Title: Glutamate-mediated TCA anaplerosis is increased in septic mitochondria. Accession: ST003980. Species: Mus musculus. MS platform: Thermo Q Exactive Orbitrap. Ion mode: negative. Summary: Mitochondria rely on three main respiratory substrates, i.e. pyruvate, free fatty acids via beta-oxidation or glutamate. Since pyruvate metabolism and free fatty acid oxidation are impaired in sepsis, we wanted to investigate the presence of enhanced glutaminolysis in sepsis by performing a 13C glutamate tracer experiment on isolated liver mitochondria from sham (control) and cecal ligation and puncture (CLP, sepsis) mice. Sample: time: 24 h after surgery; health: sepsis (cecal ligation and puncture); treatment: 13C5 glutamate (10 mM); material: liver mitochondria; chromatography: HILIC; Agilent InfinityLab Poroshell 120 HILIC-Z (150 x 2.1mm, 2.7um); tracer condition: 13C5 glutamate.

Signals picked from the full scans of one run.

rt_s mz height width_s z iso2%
652 223.021 2.1e6 131 - -
652 238.040 2.4e5 9 - -
653 87.009 8.2e5 236 - -
653 263.014 2.4e5 55 - -
655 388.156 2.2e5 12 - -
655 323.126 4.1e5 9 1 -
656 375.155 7.5e5 13 - -
657 332.148 2.7e5 8 1 -
658 345.012 4.9e5 11 1 -
658 405.033 3.0e5 10 - -
659 126.905 2.1e6 22 - -
659 246.056 4.4e5 13 1 -
659 330.205 3.0e5 24 1 -
659 344.184 2.9e5 10 1 -
659 143.022 2.6e5 233 - -
660 300.194 6.6e5 21 - -
661 230.177 4.8e5 144 - -
662 330.168 2.5e5 11 1 -
662 316.153 2.2e5 14 - -
663 126.905 2.2e6 7 - -
663 314.127 8.8e5 14 1 -
663 309.110 4.9e6 14 1 -
663 391.114 3.6e5 15 1 -
663 199.060 3.6e5 52 - -
664 331.092 4.1e5 15 1 -
665 230.154 3.5e5 19 - -
665 231.163 2.5e5 20 - -
666 311.160 3.0e6 21 1 -
666 393.163 5.1e5 20 1 -
667 103.042 2.6e5 10 - -
669 245.061 1.1e6 6 1 -
669 231.161 2.7e5 19 - -
669 355.186 6.1e5 19 - -
670 267.097 3.9e5 13 1 -
670 229.151 3.0e5 13 - -
670 327.118 8.0e5 13 1 -
670 229.163 3.0e5 19 - -
670 229.161 2.2e5 17 - -
671 285.054 1.2e6 12 1 6
671 185.167 9.5e5 20 1 -
671 201.125 8.9e5 13 1 -
671 299.069 8.5e5 13 1 -
672 263.072 1.8e6 11 1 4
672 130.088 5.5e5 22 - -
673 229.151 2.8e5 8 - -
674 117.056 2.0e6 43 - -
674 105.045 2.3e5 61 - -
674 126.905 4.1e6 13 - -
674 349.100 3.4e5 13 1 -
675 229.151 2.4e5 11 - -
676 341.134 3.5e5 14 - -
677 264.148 4.0e6 14 - -
677 337.045 7.1e5 8 1 -
677 304.131 5.3e5 17 1 -
677 721.437 2.3e5 9 1 -
677 281.113 9.7e5 14 1 -
677 363.116 2.3e5 13 - -
677 270.168 2.3e5 13 - -
678 362.052 1.0e6 9 1 -
678 215.141 3.4e5 12 - -
678 286.130 3.3e5 12 - -
679 265.151 2.6e5 15 - -
679 133.051 2.1e5 17 - -
681 343.132 3.8e5 19 - -
682 212.076 3.3e6 84 - -
683 234.136 3.4e5 93 1 -
684 260.024 6.6e5 8 - -
684 260.072 6.3e5 9 1 -
685 219.045 8.0e5 12 1 -
686 605.296 4.0e5 9 - -
686 346.163 2.3e5 10 - -
688 295.095 2.5e6 9 1 -
688 180.067 3.5e5 12 - -
688 277.084 9.1e5 9 1 -
688 317.077 6.9e5 9 1 -
689 126.905 1.9e6 4 - -
689 331.092 8.3e5 12 1 -
690 309.110 4.9e6 12 1 1
690 151.063 1.8e6 4 - -
691 185.044 4.9e6 29 - -
691 115.921 1.8e6 25 - -
693 87.045 5.2e6 29 - -
693 126.905 3.2e6 4 - -
694 103.039 2.4e5 13 - -
696 119.035 4.5e5 2 - -
696 296.185 4.2e5 76 - -
698 212.076 3.5e6 15 - -
700 126.905 3.2e6 3 - -
700 151.063 1.3e6 3 - -
701 317.127 3.3e5 15 1 -
701 370.200 2.5e5 9 1 -
702 281.113 1.7e6 13 - -
702 341.134 7.2e5 13 1 -
702 286.130 5.3e5 13 - -
702 363.116 4.5e5 13 - -
702 346.151 2.4e5 13 - -
703 99.009 1.5e6 13 1 -
703 151.063 1.3e6 4 - -
703 215.141 5.9e5 13 1 -
703 213.039 9.0e5 12 1 -
703 131.035 8.7e5 15 - -
703 119.035 4.4e5 7 - -
703 360.179 2.2e5 28 - -
704 241.120 3.0e5 13 - -
704 263.144 2.7e5 13 - -
704 282.116 2.3e5 13 - -
705 110.976 1.1e6 88 - -
705 151.063 1.0e6 4 - -
706 414.237 2.4e5 8 1 -
708 126.905 4.2e6 9 - -
708 273.110 1.2e6 10 1 4
708 119.035 5.4e5 7 - -
708 189.035 4.6e5 12 - -
710 215.185 8.3e5 96 - -
711 212.076 3.9e6 14 - -
711 151.063 1.1e6 8 - -
714 115.921 3.4e6 15 - -
714 117.929 3.8e5 19 - -
714 116.929 3.2e6 26 - -
714 117.056 2.8e6 49 1 -
714 119.035 4.2e5 5 - -
716 199.060 4.3e5 47 - -
718 126.905 2.8e6 10 - -
720 344.184 2.5e5 9 1 -
721 212.076 4.3e6 8 - -
721 223.021 1.8e6 101 - -
721 96.977 3.9e5 124 - -
724 119.035 4.6e5 5 - -
724 98.972 3.3e5 88 - -
724 200.166 3.0e5 41 - -
727 119.035 3.3e5 2 - -
728 218.104 3.2e6 11 1 1
728 115.921 3.0e6 5 - -
728 300.108 2.9e5 11 1 -
731 129.056 1.2e6 15 1 -
734 151.063 6.9e5 4 - -
734 212.076 4.5e6 12 - -
734 115.921 3.7e6 6 - -
734 352.160 2.5e5 34 - -
737 212.076 4.5e6 3 - -
738 116.929 3.8e6 9 - -
739 130.945 9.8e5 34 - -
739 119.035 3.9e5 8 - -
739 334.178 2.3e5 14 1 -
739 78.959 2.3e5 31 - -
740 115.921 4.8e6 5 - -
740 428.061 1.3e6 10 1 3
740 151.063 6.7e5 5 - -
740 693.120 6.2e5 7 1 6
740 715.101 3.1e5 8 1 -
741 360.073 6.0e5 8 1 -
741 347.054 2.2e5 9 - -
741 212.076 4.7e6 7 - -
741 116.929 4.0e6 8 - -
741 151.063 6.2e5 4 - -
741 117.929 4.5e5 32 - -
741 114.934 2.1e5 28 - -
742 300.194 7.3e5 13 1 -
742 116.921 5.3e5 32 1 -
742 132.924 2.4e5 28 - -
742 113.927 2.2e5 28 - -
743 100.934 8.9e5 33 - -
743 119.035 3.4e5 2 - -
743 214.182 3.8e6 4 - -
743 99.926 9.6e5 31 - -
745 151.063 5.7e5 4 - -
746 286.178 4.7e5 12 1 -
747 115.921 4.3e6 15 - -
747 116.929 3.6e6 4 - -
747 98.949 4.9e5 6 - -
747 99.045 4.9e5 35 - -
747 119.035 3.5e5 5 - -
748 212.076 4.8e6 5 - -
748 214.182 3.6e6 72 - -
749 316.153 2.2e5 12 1 -
749 463.185 8.7e5 11 1 5
750 116.929 3.2e6 3 - -
751 121.030 1.8e6 202 - -
751 151.063 5.5e5 3 - -
755 151.063 5.0e5 5 - -
757 212.076 5.0e6 7 - -
757 218.141 1.2e6 206 - -
759 101.025 2.0e6 278 1 -
759 233.061 1.2e6 10 1 5
759 94.981 2.7e5 136 - -
759 119.035 4.1e5 20 - -
760 114.093 6.2e5 66 - -
762 255.090 3.1e5 8 - -
762 316.189 2.2e5 12 - -
764 245.115 1.8e6 9 1 -
764 267.097 1.2e6 9 1 -
764 227.105 7.8e5 9 1 -
764 280.160 5.5e5 35 - -
764 130.088 5.3e5 12 - -
765 259.131 1.5e6 10 1 -
765 113.022 6.5e5 111 - -
765 281.113 4.3e5 9 1 -
766 415.222 3.8e5 10 1 -
767 212.076 5.0e6 16 - -
770 119.035 3.3e5 2 - -
770 151.063 4.5e5 2 - -
775 122.061 2.7e5 213 - -
775 433.259 2.7e5 18 1 -
776 246.982 2.7e5 132 - -
776 138.056 1.1e6 8 1 -
776 169.062 3.1e5 16 - -
777 164.047 3.6e6 8 - -
777 203.050 5.6e5 9 1 -
779 110.976 1.0e6 54 - -
779 158.119 8.4e5 123 - -
779 132.021 3.7e5 12 - -
779 173.082 3.4e5 17 - -
780 246.051 6.0e5 12 - -
780 316.153 2.4e5 14 1 -
781 164.047 4.6e6 6 1 2
782 119.035 3.2e5 2 - -
783 151.063 4.1e5 14 - -
783 330.205 5.8e5 18 1 -
783 330.168 2.4e5 9 1 -
786 326.210 3.2e5 12 1 -
786 113.036 3.1e5 11 - -
787 349.100 7.5e5 11 1 -
787 246.119 7.4e5 9 1 -
787 183.114 4.4e5 10 1 -
787 119.035 3.2e5 17 - -
788 388.174 3.2e5 10 1 -
789 267.097 4.3e6 10 1 -
789 130.088 1.8e6 11 1 -
789 241.120 1.1e6 6 - -
789 363.116 9.8e5 11 - -
789 527.236 2.7e5 7 1 -
789 154.088 6.0e5 121 - -
791 261.125 8.1e5 45 - -
793 300.136 2.7e5 18 1 -
794 176.039 2.4e5 8 - -
796 99.007 2.6e5 110 - -
797 88.049 2.0e6 49 - -
798 169.049 1.7e6 42 - -
798 151.063 3.6e5 6 - -
798 181.010 4.5e5 132 - -
803 228.198 7.5e5 50 - -
803 119.035 2.7e5 4 - -
804 277.087 6.1e5 10 1 -
805 355.150 2.1e5 9 - -
806 329.087 2.6e5 7 - -
807 273.147 1.6e6 9 1 -
807 151.063 4.2e5 12 - -
807 119.035 2.9e5 8 - -
808 225.019 4.4e5 6 - -
808 203.037 3.4e5 6 - -
808 143.015 2.5e5 6 - -
808 307.105 1.4e6 7 - -
808 318.114 3.0e5 7 1 -
808 360.179 2.2e5 11 - -
808 280.106 2.1e5 9 - -
809 284.120 4.7e5 8 - -
810 120.030 1.3e6 6 1 -
810 270.104 5.5e5 9 - -
810 445.083 4.2e5 6 1 -
810 709.229 2.3e5 5 1 -
811 423.101 2.9e6 12 1 3
811 76.040 1.3e6 10 - -
811 73.030 7.4e5 9 - -
811 687.248 3.7e5 6 - -
811 103.022 3.1e5 10 - -
812 96.960 1.1e6 51 - -
812 189.065 3.9e6 4 - -
812 120.030 1.1e6 5 - -
812 825.223 3.6e5 11 - -
814 261.074 1.9e6 2 - -
814 379.118 6.0e5 12 - -
814 379.124 1.8e6 5 - -
814 145.087 9.3e5 25 - -
814 417.093 7.0e5 23 - -
814 114.056 3.0e5 4 - -
815 213.079 6.2e5 129 - -
815 401.108 3.2e5 11 - -
815 146.046 2.4e5 10 - -
815 357.128 2.3e5 16 - -
816 122.025 1.1e6 5 - -
816 127.015 9.2e5 10 - -
816 110.976 7.2e5 5 - -
816 114.056 3.6e5 2 - -
816 803.241 1.0e6 21 - -
816 121.030 9.8e5 6 - -
818 112.986 1.2e6 10 - -
818 101.025 1.0e6 6 - -
818 89.025 9.4e5 4 - -
818 119.035 2.6e5 6 - -
818 243.063 2.6e5 2 - -
818 330.205 2.2e5 9 - -
818 261.074 3.7e6 5 1 2
818 307.131 4.5e5 16 - -
819 379.124 2.7e6 9 - -
819 96.960 1.3e6 6 - -
819 804.245 3.4e5 21 - -
819 189.065 3.9e6 5 - -
819 159.103 1.1e6 10 - -
819 122.025 9.6e5 10 - -
819 379.112 4.2e5 10 - -
819 167.070 3.4e5 13 - -
819 379.164 3.4e5 10 - -
820 379.147 2.0e6 13 - -
820 361.126 7.4e5 9 1 -
820 245.152 4.5e5 14 - -
821 379.153 1.2e6 13 1 -
821 119.035 2.7e5 6 - -
821 477.105 6.3e5 11 - -
821 114.056 3.5e5 5 - -
821 760.281 3.4e5 7 1 -
822 335.147 2.3e6 12 1 -
822 231.136 8.1e5 13 1 -
822 380.153 5.2e5 12 - -
822 189.065 3.6e6 6 2 -
822 96.960 1.3e6 3 - -
822 275.126 1.1e6 13 1 -
822 94.786 9.5e5 10 - -
822 291.157 9.0e5 9 1 -
822 127.015 8.6e5 4 - -
822 247.058 5.3e5 14 1 -
822 289.142 4.7e5 11 1 -
822 401.108 2.8e5 4 - -
823 759.278 1.1e6 6 - -
823 246.099 3.4e5 10 1 -
823 380.150 2.3e5 17 - -
823 781.260 1.9e6 14 1 10
823 321.131 9.8e5 19 1 -
824 379.127 2.6e6 7 - -
824 280.106 4.5e5 12 - -
824 229.047 4.1e5 13 - -
824 202.109 2.6e5 11 - -
825 103.040 5.1e6 3 - -
826 313.139 3.0e5 22 - -
827 275.089 3.9e6 12 1 2
827 243.063 1.7e6 9 1 -
828 283.056 3.5e5 8 - -
828 297.071 3.2e5 7 - -
828 119.035 2.6e5 3 - -
829 499.087 4.2e5 20 1 -
829 113.036 2.6e5 14 - -
829 825.223 3.8e5 10 1 12
829 402.117 2.2e5 24 - -
830 114.056 3.2e5 197 - -
830 119.035 2.9e5 3 - -
831 423.101 3.9e6 19 1 2
831 117.056 6.9e5 32 - -
831 151.063 3.3e5 9 - -
832 112.986 1.5e6 19 - -
832 445.083 5.5e5 19 1 -
833 190.055 2.0e6 2 - -
834 143.072 3.0e5 164 - -
834 135.013 2.4e5 9 - -
835 218.141 7.4e5 224 - -
835 191.058 2.4e5 4 - -
836 423.164 3.0e5 13 1 -
836 151.063 2.8e5 3 - -
837 164.890 2.9e5 23 - -
837 103.040 5.2e6 2 - -
838 190.055 4.8e6 5 1 -
839 521.069 3.1e5 18 1 -
839 330.168 2.8e5 9 1 -
840 96.960 3.1e6 15 - -
840 439.067 1.2e6 12 1 3
840 151.063 3.0e5 5 - -
840 145.087 1.8e6 11 1 -
840 217.004 1.4e6 18 1 -
840 75.009 1.3e6 81 - -
840 122.025 1.2e6 256 - -
840 127.015 1.2e6 80 - -
840 89.025 1.2e6 81 - -
840 121.030 1.1e6 80 - -
840 110.976 1.0e6 81 - -
840 119.035 3.3e5 8 - -
840 127.040 2.5e5 21 - -
842 96.960 3.2e6 5 - -
842 142.051 3.9e5 12 - -
842 272.058 3.3e5 10 - -
842 99.009 3.3e5 261 - -
842 399.048 2.9e5 8 - -
843 148.044 2.7e5 8 - -
843 191.058 6.5e5 6 1 -
843 192.051 3.8e5 9 - -
844 133.015 2.2e6 3 - -
844 145.087 1.7e6 4 - -
844 228.198 1.2e6 45 - -
844 137.028 1.2e6 2 - -
846 96.960 3.3e6 3 - -
846 145.087 1.5e6 15 - -
846 344.184 4.8e5 10 1 -
846 432.060 4.5e5 11 1 -
846 437.188 2.5e5 16 1 -
846 227.091 2.1e5 30 - -
847 341.110 2.2e5 132 - -
850 433.057 9.6e5 14 1 -
851 305.024 4.6e5 195 - -
852 96.960 3.5e6 4 - -
852 119.017 4.2e5 9 - -
852 237.000 3.7e5 9 - -
852 129.020 3.9e6 3 - -
852 152.047 1.4e6 2 - -
